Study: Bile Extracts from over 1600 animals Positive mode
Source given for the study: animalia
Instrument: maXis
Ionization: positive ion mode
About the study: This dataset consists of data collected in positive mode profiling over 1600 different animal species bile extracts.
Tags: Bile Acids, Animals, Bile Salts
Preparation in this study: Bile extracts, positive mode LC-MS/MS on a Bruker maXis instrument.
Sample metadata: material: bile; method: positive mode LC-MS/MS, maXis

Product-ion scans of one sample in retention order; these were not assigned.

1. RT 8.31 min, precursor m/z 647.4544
vs [> 50 %]: 647.452. s [20–50 %]: 645.436 / 645.469. m [5–20 %]: 335.184 / 391.219 / 400.993. w [≤ 5 %]: 184.068 / 267.243 / 281.183 / 307.152 / 313.270 / 336.202 / 337.179 / 337.211.

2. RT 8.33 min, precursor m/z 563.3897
vs [> 50 %]: 563.391. m [5–20 %]: 95.080 / 126.027 / 167.085 / 195.068 / 225.109 / 226.949 / 264.271 / 281.143 / 339.240 / 339.275 / 560.409 / 561.270 / 561.367.

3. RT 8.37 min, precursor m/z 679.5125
vs [> 50 %]: 679.514. m [5–20 %]: 184.073 / 367.245 / 423.266 / 677.483. w [≤ 5 %]: 200.956 / 313.273 / 314.278 / 365.198 / 365.223 / 368.247 / 424.277 / 676.490 / 676.523.

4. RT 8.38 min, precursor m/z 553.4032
vs [> 50 %]: 553.406. s [20–50 %]: 551.388. m [5–20 %]: 209.110 / 239.117 / 241.141 / 297.149 / 313.272. w [≤ 5 %]: 121.107 / 161.088 / 184.077 / 221.143 / 264.271 / 280.893 / 521.372.

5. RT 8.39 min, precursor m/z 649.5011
vs [> 50 %]: 649.501. s [20–50 %]: 647.459. m [5–20 %]: 184.064 / 646.465 / 647.391. w [≤ 5 %]: 149.132 / 225.117 / 313.260 / 335.151 / 335.204 / 337.231 / 339.222 / 393.228 / 393.254.

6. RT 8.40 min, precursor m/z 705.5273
vs [> 50 %]: 705.526. m [5–20 %]: 184.072 / 367.245 / 423.264 / 703.492. w [≤ 5 %]: 185.079 / 226.947 / 339.290 / 351.240 / 367.193 / 368.251 / 649.502 / 702.456 / 702.493.

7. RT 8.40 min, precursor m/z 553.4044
vs [> 50 %]: 553.404. s [20–50 %]: 551.390. m [5–20 %]: 239.127 / 241.105 / 241.140 / 297.158 / 298.172 / 313.284 / 551.341. w [≤ 5 %]: 121.097 / 177.166 / 199.091 / 205.207 / 475.321.

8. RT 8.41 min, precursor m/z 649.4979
vs [> 50 %]: 649.497. s [20–50 %]: 647.454. m [5–20 %]: 337.237 / 393.258 / 646.420 / 646.472. w [≤ 5 %]: 111.084 / 123.088 / 338.218 / 339.284 / 340.302 / 363.216 / 503.324 / 647.296.

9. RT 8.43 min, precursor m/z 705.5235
vs [> 50 %]: 705.527. m [5–20 %]: 184.074 / 367.245 / 702.504 / 703.514. w [≤ 5 %]: 185.077 / 226.950 / 341.306 / 367.170 / 368.243 / 423.233 / 423.272 / 424.278 / 702.424.

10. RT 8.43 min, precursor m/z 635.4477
vs [> 50 %]: 633.429 / 635.447. s [20–50 %]: 339.287. m [5–20 %]: 121.097 / 184.070 / 261.221 / 279.233 / 297.166 / 313.272 / 321.164 / 340.292 / 353.181 / 579.385 / 632.384.

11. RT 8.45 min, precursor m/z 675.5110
vs [> 50 %]: 184.074 / 675.512. s [20–50 %]: 673.478. m [5–20 %]: 200.956 / 249.146 / 313.275 / 337.195 / 337.234 / 339.275 / 363.202 / 365.193 / 365.240 / 393.261 / 672.490.

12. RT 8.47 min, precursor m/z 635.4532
vs [> 50 %]: 635.446. s [20–50 %]: 184.071 / 226.951 / 339.289 / 633.435. m [5–20 %]: 123.116 / 135.076 / 158.969 / 261.222 / 297.164 / 307.148 / 313.278 / 321.162 / 340.283.

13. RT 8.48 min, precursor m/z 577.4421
vs [> 50 %]: 577.445. m [5–20 %]: 107.090 / 184.074 / 219.144 / 241.139 / 243.155 / 265.160 / 285.237 / 293.207 / 311.252 / 349.239 / 559.420 / 575.402 / 575.424.

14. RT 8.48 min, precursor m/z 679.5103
vs [> 50 %]: 677.494 / 679.510. m [5–20 %]: 184.072 / 313.260 / 365.205 / 367.242 / 423.281 / 507.365 / 577.405 / 676.469 / 676.513 / 677.334. w [≤ 5 %]: 421.258 / 676.420.

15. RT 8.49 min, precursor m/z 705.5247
vs [> 50 %]: 184.074 / 705.523. s [20–50 %]: 703.502. m [5–20 %]: 226.951 / 367.212 / 367.248 / 391.228 / 423.273 / 649.495 / 702.487 / 703.403. w [≤ 5 %]: 294.862 / 675.475 / 687.465.

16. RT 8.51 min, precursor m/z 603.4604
vs [> 50 %]: 603.453. m [5–20 %]: 184.078 / 293.179 / 293.207 / 313.271 / 323.211 / 340.286 / 601.404. w [≤ 5 %]: 239.222 / 277.175 / 289.145 / 349.239 / 379.250 / 601.455.

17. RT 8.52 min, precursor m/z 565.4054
vs [> 50 %]: 565.404. s [20–50 %]: 226.945. m [5–20 %]: 135.121 / 149.132 / 158.957 / 253.140 / 254.151 / 309.171 / 313.260 / 471.411 / 545.458 / 562.423 / 563.379 / 563.409.

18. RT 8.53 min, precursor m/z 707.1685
vs [> 50 %]: 707.168. s [20–50 %]: 705.525. m [5–20 %]: 184.074 / 703.510 / 704.513. w [≤ 5 %]: 223.065 / 299.063 / 355.076 / 356.077 / 359.016 / 365.215 / 367.249 / 643.390 / 643.417.

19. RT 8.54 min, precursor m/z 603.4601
vs [> 50 %]: 603.462. m [5–20 %]: 184.076 / 293.207 / 311.247 / 349.238. w [≤ 5 %]: 109.067 / 163.150 / 184.115 / 294.211 / 313.260 / 321.227 / 341.305 / 350.240 / 601.402.

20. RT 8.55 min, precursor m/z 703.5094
vs [> 50 %]: 184.075 / 703.516. s [20–50 %]: 355.066. m [5–20 %]: 223.068 / 299.059 / 303.020 / 357.062 / 359.019 / 367.241 / 391.251 / 429.088 / 643.418 / 700.504 / 701.490.

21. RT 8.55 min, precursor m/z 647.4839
vs [> 50 %]: 645.465. s [20–50 %]: 109.105 / 307.191 / 309.207 / 311.215 / 335.194 / 337.228 / 453.331 / 453.371 / 579.397 / 579.430 / 644.411 / 644.450 / 645.335.

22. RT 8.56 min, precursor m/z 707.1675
vs [> 50 %]: 705.523 / 707.170. s [20–50 %]: 184.072. m [5–20 %]: 313.271 / 367.242 / 397.244 / 647.483 / 673.493 / 703.517 / 704.504 / 705.377. w [≤ 5 %]: 339.298 / 423.273 / 503.318.

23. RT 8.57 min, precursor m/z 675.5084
vs [> 50 %]: 673.502 / 675.510. s [20–50 %]: 184.074. m [5–20 %]: 185.080 / 200.949 / 209.120 / 249.145 / 313.267 / 335.225 / 361.169 / 363.182 / 363.216 / 376.248 / 672.474.

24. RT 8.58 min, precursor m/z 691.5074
vs [> 50 %]: 184.074. s [20–50 %]: 689.489 / 691.504. m [5–20 %]: 226.953 / 521.397 / 677.502 / 688.473 / 689.399. w [≤ 5 %]: 197.079 / 216.924 / 381.258 / 437.271 / 438.283 / 688.432.

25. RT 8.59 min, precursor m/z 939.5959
vs [> 50 %]: 939.593. w [≤ 5 %]: 165.092 / 184.068 / 184.894 / 216.910 / 226.950 / 305.978 / 306.967 / 307.980 / 640.431 / 661.354 / 923.584 / 937.548 / 937.604.

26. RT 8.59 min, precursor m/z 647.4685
vs [> 50 %]: 647.474. m [5–20 %]: 185.130 / 313.276 / 314.284 / 333.192 / 335.177 / 335.224 / 337.198 / 363.253 / 391.208 / 644.457 / 645.392 / 645.429 / 645.479.

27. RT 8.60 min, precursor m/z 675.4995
vs [> 50 %]: 673.504 / 675.508. s [20–50 %]: 184.076 / 673.451. m [5–20 %]: 158.965 / 200.952 / 226.966 / 313.273 / 336.928 / 349.188 / 363.209 / 365.237 / 672.450 / 672.496.

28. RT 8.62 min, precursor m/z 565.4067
vs [> 50 %]: 565.405. m [5–20 %]: 105.072 / 158.965 / 184.077 / 225.109 / 226.931 / 243.136 / 281.131 / 311.303 / 563.378. w [≤ 5 %]: 184.890 / 221.157 / 281.109 / 312.333.

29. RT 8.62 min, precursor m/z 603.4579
vs [> 50 %]: 601.442 / 603.461. m [5–20 %]: 200.956 / 208.144 / 291.194 / 293.228 / 311.252 / 337.126. w [≤ 5 %]: 163.902 / 288.032 / 303.254 / 313.270 / 544.256 / 601.259.

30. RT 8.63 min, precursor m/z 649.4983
vs [> 50 %]: 647.485 / 649.498. m [5–20 %]: 335.185 / 337.240. w [≤ 5 %]: 185.130 / 263.154 / 275.211 / 309.200 / 311.254 / 335.149 / 336.223 / 391.211 / 646.479 / 647.370.

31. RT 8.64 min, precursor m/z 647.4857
vs [> 50 %]: 647.483. m [5–20 %]: 335.219 / 645.466. w [≤ 5 %]: 95.084 / 307.187 / 313.277 / 317.215 / 337.225 / 338.223 / 391.167 / 391.257 / 453.335 / 534.374 / 645.413.

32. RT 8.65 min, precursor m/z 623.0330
vs [> 50 %]: 540.007 / 623.036. s [20–50 %]: 393.971 / 475.995 / 477.988 / 558.022 / 621.478. m [5–20 %]: 287.943 / 331.961 / 351.957 / 413.970 / 415.976 / 455.987 / 541.006.

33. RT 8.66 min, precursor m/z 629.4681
vs [> 50 %]: 629.472. s [20–50 %]: 319.193. m [5–20 %]: 161.081 / 161.130 / 200.956 / 313.273 / 319.224 / 321.253 / 339.284 / 375.198 / 424.415 / 463.372 / 571.386 / 627.443.

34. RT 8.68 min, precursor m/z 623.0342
vs [> 50 %]: 540.008 / 623.033. s [20–50 %]: 475.991 / 477.989 / 558.017 / 621.468. m [5–20 %]: 290.930 / 331.956 / 393.974 / 413.977 / 415.968 / 455.986 / 457.977 / 477.950.

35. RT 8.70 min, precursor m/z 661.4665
vs [> 50 %]: 661.464. s [20–50 %]: 349.197. m [5–20 %]: 350.195 / 405.223 / 659.484. w [≤ 5 %]: 149.125 / 159.120 / 184.878 / 215.181 / 252.873 / 313.269 / 349.132 / 351.206 / 406.231.

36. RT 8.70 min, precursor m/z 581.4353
vs [> 50 %]: 581.443. m [5–20 %]: 142.119 / 226.949 / 252.879 / 269.170 / 311.256 / 313.268 / 325.203 / 579.359 / 579.409 / 579.463. w [≤ 5 %]: 277.216 / 302.199 / 371.156.

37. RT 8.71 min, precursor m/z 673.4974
vs [> 50 %]: 673.497. m [5–20 %]: 184.069 / 200.950 / 335.217 / 339.290 / 391.247 / 603.445 / 671.465. w [≤ 5 %]: 184.882 / 313.260 / 337.220 / 419.217 / 602.400 / 605.479.

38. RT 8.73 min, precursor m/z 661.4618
vs [> 50 %]: 661.457. s [20–50 %]: 313.275 / 349.193 / 405.224 / 659.479. m [5–20 %]: 150.100 / 252.902 / 305.200 / 320.858 / 339.274 / 349.237 / 350.183 / 405.178 / 659.388.

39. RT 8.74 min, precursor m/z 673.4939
vs [> 50 %]: 673.501. s [20–50 %]: 605.461. m [5–20 %]: 184.076 / 200.953 / 305.242 / 335.218 / 337.240 / 359.228 / 603.464 / 606.479 / 607.454 / 608.452 / 671.440 / 671.498.

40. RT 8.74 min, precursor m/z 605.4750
vs [> 50 %]: 603.459 / 605.474. s [20–50 %]: 603.414. m [5–20 %]: 184.075 / 200.949 / 237.142 / 269.158 / 285.240 / 293.200 / 311.260 / 321.236 / 349.233 / 602.464 / 603.352.

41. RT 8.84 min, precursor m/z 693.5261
vs [> 50 %]: 693.526. s [20–50 %]: 184.072 / 381.257. m [5–20 %]: 313.261 / 352.809 / 381.209 / 437.287 / 605.480 / 631.492 / 632.488 / 690.502 / 691.503. w [≤ 5 %]: 216.930 / 226.946.

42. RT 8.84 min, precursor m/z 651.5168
vs [> 50 %]: 649.493 / 651.512. m [5–20 %]: 158.959 / 226.952 / 252.872 / 313.264 / 337.232 / 339.195 / 339.247 / 352.246 / 395.279 / 396.275 / 493.395 / 648.495.

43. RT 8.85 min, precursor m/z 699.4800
vs [> 50 %]: 631.487. s [20–50 %]: 632.499. m [5–20 %]: 158.968 / 184.893 / 226.951 / 313.264 / 365.219 / 632.448 / 633.485 / 635.469 / 696.466 / 697.424 / 697.497. w [≤ 5 %]: 247.228.

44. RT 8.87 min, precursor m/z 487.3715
vs [> 50 %]: 455.348 / 487.374. s [20–50 %]: 456.357. m [5–20 %]: 209.025 / 226.943 / 368.199 / 456.288 / 485.343.

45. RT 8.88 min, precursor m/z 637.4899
vs [> 50 %]: 635.481. s [20–50 %]: 323.215 / 637.494. m [5–20 %]: 379.238 / 635.361. w [≤ 5 %]: 200.951 / 226.953 / 313.272 / 324.216 / 325.221 / 351.248 / 635.291.

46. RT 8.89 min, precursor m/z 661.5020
vs [> 50 %]: 661.497. m [5–20 %]: 323.214 / 351.248 / 659.484. w [≤ 5 %]: 320.866 / 324.223 / 351.161 / 352.252 / 379.236 / 406.262 / 407.267 / 603.434 / 605.474 / 658.492.

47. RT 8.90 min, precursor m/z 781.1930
vs [> 50 %]: 781.189. m [5–20 %]: 184.074. w [≤ 5 %]: 146.982 / 223.065 / 226.950 / 299.038 / 299.063 / 356.073 / 357.070 / 599.500 / 723.473 / 723.528 / 778.576 / 779.534.

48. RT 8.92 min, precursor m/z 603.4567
vs [> 50 %]: 603.458. s [20–50 %]: 291.191. m [5–20 %]: 347.216 / 601.431. w [≤ 5 %]: 184.893 / 293.204 / 313.259 / 319.221 / 349.232 / 587.450 / 601.316 / 601.345 / 601.490 / 601.526.

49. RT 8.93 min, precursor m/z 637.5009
vs [> 50 %]: 635.488 / 637.501. s [20–50 %]: 323.219. m [5–20 %]: 121.094 / 158.967 / 200.955 / 226.948 / 324.210 / 325.238. w [≤ 5 %]: 220.162 / 294.936 / 351.240 / 369.311 / 634.479.

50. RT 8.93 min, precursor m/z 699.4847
vs [> 50 %]: 631.488. s [20–50 %]: 226.954 / 629.471 / 632.485. m [5–20 %]: 158.968 / 184.075 / 200.953 / 313.263 / 415.226 / 629.421 / 630.477 / 633.494 / 697.446 / 697.491.

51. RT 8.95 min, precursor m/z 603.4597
vs [> 50 %]: 603.458. s [20–50 %]: 291.194. m [5–20 %]: 313.272 / 347.222 / 601.446 / 601.530. w [≤ 5 %]: 135.005 / 184.889 / 284.817 / 293.206 / 299.222 / 313.241 / 347.192 / 349.236.

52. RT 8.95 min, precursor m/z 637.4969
vs [> 50 %]: 635.479 / 637.499. m [5–20 %]: 158.964 / 164.919 / 200.922 / 226.951 / 313.269 / 323.217 / 325.230 / 351.256 / 362.908 / 379.243 / 381.241 / 634.500.

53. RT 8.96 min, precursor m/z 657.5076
vs [> 50 %]: 657.507. m [5–20 %]: 655.347 / 655.498. w [≤ 5 %]: 184.901 / 216.890 / 216.928 / 226.942 / 252.872 / 323.208 / 333.206 / 339.282 / 349.236 / 379.235 / 407.277.

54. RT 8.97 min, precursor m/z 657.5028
vs [> 50 %]: 657.503. m [5–20 %]: 375.249 / 655.483. w [≤ 5 %]: 158.965 / 184.883 / 200.952 / 216.919 / 226.957 / 270.979 / 315.127 / 319.208 / 376.253 / 655.338 / 655.375.

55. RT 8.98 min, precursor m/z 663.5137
vs [> 50 %]: 661.503. m [5–20 %]: 158.962 / 184.885 / 200.956 / 207.102 / 226.952 / 265.228 / 323.199 / 323.225 / 325.239 / 353.263 / 603.466 / 605.461 / 660.497.

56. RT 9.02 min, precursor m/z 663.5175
vs [> 50 %]: 661.502 / 663.512. s [20–50 %]: 158.968. m [5–20 %]: 95.091 / 200.939 / 226.949 / 252.873 / 323.215 / 351.249 / 379.242 / 407.268 / 605.477 / 660.479 / 661.422.

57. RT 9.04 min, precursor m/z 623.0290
vs [> 50 %]: 540.007 / 623.031. s [20–50 %]: 393.967 / 455.984 / 475.989 / 477.984 / 558.016. m [5–20 %]: 226.958 / 289.939 / 331.939 / 413.966 / 457.988 / 477.939 / 541.009.

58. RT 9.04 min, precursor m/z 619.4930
vs [> 50 %]: 540.008. s [20–50 %]: 393.967 / 415.978 / 477.985 / 558.010 / 617.463 / 619.489. m [5–20 %]: 331.941 / 351.954 / 455.991 / 475.991 / 539.912 / 541.004 / 617.396.

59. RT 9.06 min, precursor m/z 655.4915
vs [> 50 %]: 655.491. m [5–20 %]: 216.918 / 226.948 / 244.976 / 313.251 / 317.209 / 345.253 / 373.227 / 652.521 / 653.470. w [≤ 5 %]: 184.064 / 206.894 / 339.305 / 472.746.

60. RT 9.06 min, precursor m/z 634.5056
vs [> 50 %]: 631.484 / 632.491 / 634.505. s [20–50 %]: 226.951. m [5–20 %]: 158.964 / 213.165 / 277.205 / 293.208 / 294.864 / 295.224 / 313.264 / 349.240 / 631.394 / 632.164.

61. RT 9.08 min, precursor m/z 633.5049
vs [> 50 %]: 633.504. s [20–50 %]: 631.487. m [5–20 %]: 158.963 / 226.951 / 630.481. w [≤ 5 %]: 277.213 / 293.211 / 294.204 / 313.277 / 318.221 / 321.234 / 322.246 / 339.291 / 349.232.

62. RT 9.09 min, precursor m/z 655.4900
vs [> 50 %]: 655.490. m [5–20 %]: 317.205 / 373.234 / 653.467. w [≤ 5 %]: 158.966 / 184.886 / 200.946 / 216.924 / 218.919 / 226.950 / 318.204 / 375.248 / 653.340 / 653.517.

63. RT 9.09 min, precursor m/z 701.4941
vs [> 50 %]: 633.507 / 634.514. s [20–50 %]: 158.965 / 226.948 / 701.502. m [5–20 %]: 200.953 / 361.225 / 365.227 / 387.255 / 630.495 / 631.495 / 632.503 / 635.516 / 699.503.

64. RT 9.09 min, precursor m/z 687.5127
vs [> 50 %]: 687.516. m [5–20 %]: 200.954 / 208.889 / 216.931 / 351.243 / 365.223 / 617.472 / 619.483 / 620.462 / 629.467 / 631.438 / 633.505 / 685.451 / 685.517.

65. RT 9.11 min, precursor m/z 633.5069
vs [> 50 %]: 633.505. s [20–50 %]: 631.493. m [5–20 %]: 226.952 / 321.240. w [≤ 5 %]: 158.964 / 293.208 / 303.234 / 313.264 / 319.226 / 321.177 / 322.247 / 351.251 / 377.262 / 630.478.

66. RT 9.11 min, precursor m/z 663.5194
vs [> 50 %]: 663.520. s [20–50 %]: 661.503. m [5–20 %]: 349.237 / 351.256 / 660.532. w [≤ 5 %]: 158.962 / 226.952 / 313.278 / 351.228 / 405.247 / 407.288 / 631.479 / 660.466 / 661.380.

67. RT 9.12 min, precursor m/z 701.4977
vs [> 50 %]: 633.507. s [20–50 %]: 634.513. m [5–20 %]: 158.964 / 226.953 / 321.234 / 631.485 / 632.494 / 635.516 / 699.507 / 701.488. w [≤ 5 %]: 184.078 / 634.340 / 634.418 / 635.422.

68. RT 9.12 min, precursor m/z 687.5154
vs [> 50 %]: 687.510. m [5–20 %]: 184.066 / 349.244 / 363.201 / 375.249 / 377.232 / 406.264 / 619.426 / 619.496 / 620.502 / 633.471 / 633.502 / 685.449 / 685.481.

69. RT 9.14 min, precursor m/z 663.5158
vs [> 50 %]: 663.517. s [20–50 %]: 661.500. m [5–20 %]: 351.251 / 660.526. w [≤ 5 %]: 200.955 / 226.950 / 313.267 / 322.246 / 349.200 / 349.243 / 352.258 / 405.250 / 407.276 / 605.470.

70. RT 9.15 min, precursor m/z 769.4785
vs [> 50 %]: 633.508. s [20–50 %]: 634.505. m [5–20 %]: 184.078 / 226.954 / 605.483 / 631.490 / 634.423 / 635.525 / 767.551. w [≤ 5 %]: 362.929 / 633.357 / 657.417 / 766.566 / 766.668.

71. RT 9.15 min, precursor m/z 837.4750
vs [> 50 %]: 158.965 / 226.954. s [20–50 %]: 633.499 / 634.497. m [5–20 %]: 184.079 / 200.958 / 227.957 / 362.908 / 629.480 / 630.492 / 633.413 / 634.396 / 778.593 / 835.616.

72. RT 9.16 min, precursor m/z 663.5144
vs [> 50 %]: 663.516. m [5–20 %]: 351.249 / 660.523 / 661.505. w [≤ 5 %]: 313.276 / 321.237 / 322.241 / 349.231 / 352.246 / 407.277 / 408.285 / 659.521 / 660.388 / 661.399.

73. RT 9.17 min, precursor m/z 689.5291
vs [> 50 %]: 689.531. s [20–50 %]: 687.514. m [5–20 %]: 349.235 / 351.248 / 633.502. w [≤ 5 %]: 313.276 / 352.252 / 377.266 / 405.246 / 407.277 / 408.280 / 533.385 / 634.509 / 687.354.

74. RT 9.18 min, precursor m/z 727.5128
vs [> 50 %]: 659.515 / 660.526. s [20–50 %]: 725.510. m [5–20 %]: 218.922 / 226.949 / 391.249 / 415.225 / 659.418 / 661.513 / 663.475 / 685.402 / 724.489 / 724.549 / 727.515.

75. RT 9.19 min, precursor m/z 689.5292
vs [> 50 %]: 689.529. m [5–20 %]: 351.251 / 687.514. w [≤ 5 %]: 339.280 / 349.204 / 349.238 / 352.252 / 405.256 / 407.276 / 408.249 / 533.376 / 631.492 / 633.509 / 686.523.

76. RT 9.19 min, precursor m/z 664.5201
vs [> 50 %]: 664.520. s [20–50 %]: 351.248 / 661.511. m [5–20 %]: 352.256 / 407.272 / 662.509. w [≤ 5 %]: 313.274 / 314.282 / 323.215 / 349.241 / 353.269 / 408.272 / 660.528 / 662.433.

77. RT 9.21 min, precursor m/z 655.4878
vs [> 50 %]: 655.488. m [5–20 %]: 273.178 / 285.293 / 317.208 / 319.228 / 321.227 / 339.268 / 343.225 / 375.267 / 377.268 / 401.269 / 585.464 / 652.513 / 653.467.

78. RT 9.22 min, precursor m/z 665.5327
vs [> 50 %]: 663.517. s [20–50 %]: 665.528. m [5–20 %]: 351.251 / 407.277. w [≤ 5 %]: 158.966 / 226.955 / 313.273 / 323.216 / 352.253 / 353.263 / 379.242 / 662.518.

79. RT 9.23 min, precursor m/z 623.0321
vs [> 50 %]: 540.004 / 623.030. s [20–50 %]: 393.966 / 413.978 / 475.990 / 477.990 / 558.005. m [5–20 %]: 216.920 / 226.954 / 351.962 / 455.967 / 541.015 / 621.456 / 621.508.

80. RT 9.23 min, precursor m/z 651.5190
vs [> 50 %]: 651.514. s [20–50 %]: 649.489. m [5–20 %]: 136.117 / 169.159 / 175.152 / 204.112 / 225.096 / 226.953 / 340.279 / 466.321 / 617.452 / 619.498 / 648.539 / 649.414.

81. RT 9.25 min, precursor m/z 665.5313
vs [> 50 %]: 663.515 / 665.524. m [5–20 %]: 158.969 / 226.952 / 311.284 / 323.218 / 351.244 / 353.262 / 409.291. w [≤ 5 %]: 352.252 / 353.236 / 407.276 / 662.463 / 662.521.

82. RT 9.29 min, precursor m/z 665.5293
vs [> 50 %]: 663.520 / 665.524. s [20–50 %]: 200.955 / 226.950. m [5–20 %]: 158.961 / 311.289 / 351.227 / 351.254 / 353.259 / 407.274 / 407.310 / 409.292 / 662.501 / 663.392.

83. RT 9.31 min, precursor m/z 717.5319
vs [> 50 %]: 226.951 / 405.267 / 461.284 / 715.549. s [20–50 %]: 216.925 / 341.208 / 342.220 / 373.226 / 405.240 / 647.508 / 714.496 / 714.553 / 715.369 / 715.502.

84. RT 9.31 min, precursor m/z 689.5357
vs [> 50 %]: 689.530. s [20–50 %]: 216.928 / 226.952 / 686.505 / 687.517. m [5–20 %]: 184.079 / 284.796 / 351.246 / 619.515 / 631.456 / 631.502 / 633.514 / 686.454 / 687.445.

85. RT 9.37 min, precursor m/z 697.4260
vs [> 50 %]: 561.449. s [20–50 %]: 562.458 / 631.486. m [5–20 %]: 158.964 / 216.925 / 218.917 / 226.948 / 560.263 / 560.493 / 561.370 / 633.482. w [≤ 5 %]: 135.006 / 561.261 / 633.441.

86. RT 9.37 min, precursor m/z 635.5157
vs [> 50 %]: 633.500. s [20–50 %]: 158.967 / 226.951 / 632.485. m [5–20 %]: 163.145 / 294.939 / 313.278 / 321.242 / 457.266 / 569.345 / 569.386 / 570.384 / 633.342 / 633.389.

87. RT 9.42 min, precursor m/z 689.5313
vs [> 50 %]: 689.535. m [5–20 %]: 180.146 / 216.924 / 263.160 / 377.248 / 379.274 / 561.393 / 561.443 / 614.473 / 619.458 / 686.445 / 686.537 / 687.514 / 687.557.

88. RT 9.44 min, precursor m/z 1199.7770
vs [> 50 %]: 1199.789. m [5–20 %]: 216.914 / 226.923 / 226.954. w [≤ 5 %]: 362.928 / 422.881 / 430.926 / 1197.791.

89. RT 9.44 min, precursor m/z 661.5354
vs [> 50 %]: 659.522 / 661.531. s [20–50 %]: 658.500. m [5–20 %]: 265.143 / 293.209 / 341.302 / 349.268 / 351.256 / 358.943 / 377.262 / 403.219 / 658.451 / 659.400. w [≤ 5 %]: 211.069.

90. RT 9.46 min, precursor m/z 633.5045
vs [> 50 %]: 633.504. s [20–50 %]: 631.493. m [5–20 %]: 158.964 / 226.949 / 321.245. w [≤ 5 %]: 293.216 / 313.260 / 321.213 / 362.940 / 375.245 / 377.269 / 562.440 / 562.473 / 631.372.

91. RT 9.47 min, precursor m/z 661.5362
vs [> 50 %]: 659.521 / 661.535. m [5–20 %]: 301.216 / 313.278 / 320.852 / 321.248 / 349.279 / 365.307 / 658.505 / 659.400. w [≤ 5 %]: 158.967 / 226.963 / 265.227 / 352.264.
